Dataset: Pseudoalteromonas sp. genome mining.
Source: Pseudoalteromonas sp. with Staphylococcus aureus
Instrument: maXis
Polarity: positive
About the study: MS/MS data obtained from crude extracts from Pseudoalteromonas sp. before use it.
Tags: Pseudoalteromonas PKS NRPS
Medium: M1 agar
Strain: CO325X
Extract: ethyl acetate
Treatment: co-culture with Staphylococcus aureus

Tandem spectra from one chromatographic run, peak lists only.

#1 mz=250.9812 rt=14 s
mz | height
132.9405 | 15.3
166.9484 | 33.7
176.9348 | 24.4
193.9048 | 14.9
194.9380 | 100.0
203.9381 | 15.6
204.9469 | 30.9
212.9491 | 58.9
213.9450 | 13.4
220.9198 | 12.9

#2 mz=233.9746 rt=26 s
mz | height
130.9243 | 20.1
132.9381 | 52.9
149.9042 | 26.0
158.9295 | 61.4
166.9431 | 100.0
176.9410 | 21.2
184.9513 | 41.9
194.9397 | 70.0
203.9401 | 25.8
212.9483 | 24.0

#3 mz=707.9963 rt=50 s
mz | height
479.9929 | 8.1
540.0033 | 8.0
582.0266 | 20.5
602.0225 | 100.0
603.0289 | 21.7
622.0377 | 21.7
669.9974 | 20.1
690.0015 | 34.2
691.9976 | 8.0
705.9840 | 33.2

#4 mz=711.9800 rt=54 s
mz | height
158.9587 | 8.7
191.0682 | 8.0
200.9478 | 8.7
226.9473 | 58.9
301.2056 | 8.3
317.8971 | 7.7
424.8925 | 7.3
622.0235 | 34.8
644.0106 | 100.0
645.0042 | 21.9

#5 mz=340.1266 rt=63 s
mz | height
111.0523 | 8.7
132.9935 | 10.0
136.0596 | 94.8
137.0616 | 10.0
260.0800 | 7.7
262.0873 | 17.6
277.8994 | 10.1
280.1039 | 100.0
281.1018 | 15.2
315.8651 | 8.1

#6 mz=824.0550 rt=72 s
mz | height
188.0763 | 5.2
203.0512 | 68.8
203.0852 | 5.7
294.9222 | 5.0
358.9910 | 4.8
492.3178 | 5.2
622.0214 | 12.3
644.0106 | 100.0
645.0113 | 18.4
677.9878 | 5.2

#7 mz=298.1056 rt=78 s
mz | height
136.0594 | 100.0
137.0607 | 12.5
204.9395 | 20.8
206.9147 | 14.8
222.9532 | 21.1
240.9650 | 33.8
242.9414 | 18.1
259.9739 | 10.5
280.1000 | 42.7
281.0979 | 10.4

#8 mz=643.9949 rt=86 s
mz | height
175.0270 | 73.0
254.2385 | 67.6
290.9120 | 90.1
418.7717 | 70.3
423.7710 | 81.1
435.0511 | 73.0
496.9691 | 89.2
557.8024 | 100.0
562.8576 | 65.8
602.0311 | 79.3

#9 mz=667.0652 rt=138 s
mz | height
411.8884 | 1.7
433.4175 | 1.4
477.9949 | 1.6
540.0096 | 10.0
541.0159 | 1.6
558.0176 | 2.3
622.0294 | 100.0
623.0342 | 18.0
624.0337 | 3.8
650.5138 | 1.3

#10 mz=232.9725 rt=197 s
mz | height
132.9409 | 33.3
158.9288 | 28.9
166.9440 | 100.0
167.9421 | 21.6
176.9307 | 19.7
180.9266 | 19.2
184.9575 | 36.7
194.9373 | 22.8
202.9623 | 20.8
203.9379 | 19.0

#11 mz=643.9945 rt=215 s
mz | height
427.8752 | 71.4
442.7621 | 60.9
451.3501 | 54.1
452.2117 | 74.4
452.6943 | 60.1
480.8813 | 72.9
508.2213 | 56.4
508.7567 | 61.6
522.2921 | 54.1
602.0372 | 100.0

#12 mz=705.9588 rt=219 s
mz | height
463.4796 | 6.4
583.7153 | 8.4
592.6870 | 8.0
602.0336 | 21.5
622.0291 | 18.9
623.0347 | 7.4
644.0127 | 100.0
645.0137 | 19.7
685.9717 | 7.0
686.0329 | 6.1

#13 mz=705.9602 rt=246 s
mz | height
519.0333 | 5.4
550.0599 | 5.7
585.8372 | 5.0
602.0192 | 12.3
621.8006 | 5.0
622.0284 | 16.1
644.0082 | 100.0
645.0153 | 37.6
646.0161 | 6.3
659.9807 | 5.7

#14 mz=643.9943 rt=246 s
mz | height
224.9362 | 54.0
250.0446 | 52.6
279.0967 | 51.1
430.2831 | 70.8
503.7488 | 53.3
512.9540 | 64.2
566.9114 | 50.4
600.0345 | 54.0
602.0404 | 66.4
640.9987 | 100.0

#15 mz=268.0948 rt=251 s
mz | height
119.0340 | 10.0
130.9838 | 5.5
136.0597 | 100.0
137.0594 | 12.2
158.9782 | 22.0
166.9457 | 6.1
191.1100 | 5.7
213.0046 | 5.7
218.9265 | 5.5
252.9970 | 5.1

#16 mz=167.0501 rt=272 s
mz | height
106.0230 | 4.7
109.0539 | 4.7
116.0070 | 5.9
120.9638 | 4.4
124.0875 | 5.2
133.0102 | 23.7
143.9700 | 4.9
151.0219 | 100.0
152.0235 | 9.7
160.9077 | 4.7

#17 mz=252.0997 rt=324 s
mz | height
130.9258 | 10.2
132.9410 | 12.2
136.0601 | 100.0
137.0629 | 15.1
166.9430 | 13.8
167.9415 | 9.4
176.9247 | 18.7
194.9371 | 38.8
204.9283 | 8.6
212.9478 | 25.1

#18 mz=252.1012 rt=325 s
mz | height
130.9248 | 14.7
132.9369 | 24.1
136.0609 | 100.0
158.9304 | 21.5
166.9424 | 40.2
176.9294 | 16.2
185.9297 | 13.3
194.9383 | 27.8
203.9374 | 10.9
212.9487 | 21.5

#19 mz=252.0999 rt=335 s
mz | height
130.9202 | 11.0
132.9357 | 9.3
136.0598 | 100.0
137.0619 | 6.2
158.9293 | 6.3
166.9426 | 15.3
176.9362 | 9.0
184.9547 | 9.7
204.9388 | 7.5
212.9465 | 8.4

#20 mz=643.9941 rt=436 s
mz | height
221.0846 | 100.0
342.9730 | 46.5
351.1601 | 45.2
421.8730 | 52.9
467.0909 | 52.9
480.8618 | 47.1
549.9766 | 52.9
602.0264 | 65.2
604.7791 | 60.7
641.0073 | 52.3

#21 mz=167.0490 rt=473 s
mz | height
115.0008 | 14.7
115.9995 | 3.5
133.0112 | 93.3
134.0108 | 10.4
135.0070 | 4.1
149.0414 | 13.4
150.0445 | 3.5
151.0214 | 100.0
152.0245 | 11.2
153.0206 | 10.4

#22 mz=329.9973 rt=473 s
mz | height
204.9436 | 26.1
222.9505 | 24.9
224.9287 | 20.2
236.9306 | 18.9
240.9622 | 100.0
242.9414 | 30.5
258.9715 | 41.0
296.9011 | 31.2
296.9721 | 19.4
300.9301 | 34.1

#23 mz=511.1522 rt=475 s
mz | height
176.0561 | 2.2
203.0771 | 24.2
204.0820 | 2.9
267.0761 | 100.0
268.0771 | 11.4
269.0706 | 4.4

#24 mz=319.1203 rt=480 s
mz | height
136.0584 | 39.1
181.1281 | 15.1
182.0824 | 25.5
198.0746 | 16.8
211.0837 | 100.0
212.0862 | 12.3
240.9624 | 12.4
241.0910 | 28.6
283.1026 | 11.1
301.1136 | 22.2

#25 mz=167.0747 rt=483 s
mz | height
115.0435 | 8.8
118.9988 | 9.8
122.0774 | 10.1
133.0110 | 24.6
139.0839 | 100.0
140.0891 | 19.1
149.0441 | 15.5
149.0754 | 13.0
150.9729 | 10.0
151.0202 | 23.4

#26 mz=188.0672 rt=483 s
mz | height
99.0252 | 10.8
117.9346 | 10.8
133.0086 | 14.5
138.0318 | 14.0
139.0434 | 73.6
140.0497 | 19.5
151.0236 | 21.2
152.0505 | 47.7
170.0613 | 100.0
171.0640 | 30.8

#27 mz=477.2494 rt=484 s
mz | height
191.1049 | 7.8
266.1718 | 11.3
276.1549 | 11.6
294.1680 | 28.2
295.1753 | 8.0
386.2054 | 6.4
414.1968 | 14.5
432.2042 | 100.0
433.2073 | 17.8
475.2383 | 7.0

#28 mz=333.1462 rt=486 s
mz | height
98.0592 | 14.4
106.0340 | 9.3
132.0583 | 9.8
134.0571 | 11.9
139.0852 | 20.4
167.0785 | 100.0
170.0598 | 9.3
260.1364 | 20.8
305.1588 | 15.1
331.1349 | 13.9

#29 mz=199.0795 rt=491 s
mz | height
117.9337 | 1.8
127.0600 | 1.6
136.0610 | 1.9
153.0573 | 2.2
153.9639 | 1.8
154.0625 | 50.3
155.0632 | 3.2
179.0601 | 3.3
181.0743 | 100.0
182.0765 | 16.2

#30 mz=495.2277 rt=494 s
mz | height
136.0603 | 16.8
141.0630 | 8.0
176.0781 | 7.3
259.1140 | 100.0
260.1118 | 7.3
261.1187 | 7.3
265.1437 | 9.3
292.0452 | 8.6
295.1547 | 7.5
348.9787 | 10.8
